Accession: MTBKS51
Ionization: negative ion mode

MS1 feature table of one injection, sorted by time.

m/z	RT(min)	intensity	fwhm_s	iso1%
193.813	9.05	4.1e0	4	-
127.869	9.06	2.5e1	11	-
147.889	9.06	8.1e0	6	-
187.844	9.06	4.8e0	5	-
531.087	9.07	4.5e1	12	-
183.014	9.07	1.5e1	8	-
138.869	9.07	5.3e0	5	-
129.868	9.08	5.9e0	4	-
174.880	9.08	5.8e0	4	-
144.922	9.08	4.1e0	4	-
236.100	9.09	1.9e1	6	-
155.862	9.09	5.1e0	6	-
118.928	9.10	4.1e0	6	-
100.933	9.11	1.8e1	10	-
528.092	9.11	1.5e1	4	33
103.917	9.12	1.1e1	3	-
179.844	9.12	9.1e0	6	-
117.930	9.12	2.1e1	7	-
521.053	9.12	6.1e0	4	-
172.832	9.13	3.7e1	5	-
556.016	9.13	8.7e0	3	-
146.939	9.14	9.1e0	7	-
143.872	9.14	7.1e0	3	-
134.987	9.15	1.2e1	12	-
151.870	9.15	8.0e0	4	-
339.203	9.15	7.1e0	3	-
326.751	9.16	4.1e0	5	-
134.896	9.17	1.4e1	5	-
118.992	9.17	5.1e0	4	-
153.875	9.17	4.1e0	6	-
172.829	9.17	3.7e1	6	-
168.834	9.17	3.3e1	2	-
162.983	9.17	1.1e1	7	-
177.841	9.17	6.1e0	5	-
162.976	9.18	8.1e0	4	-
179.837	9.18	7.1e0	5	-
174.827	9.21	2.5e1	7	-
236.104	9.21	1.9e1	11	-
118.933	9.23	9.1e0	5	-
178.862	9.23	7.8e0	6	-
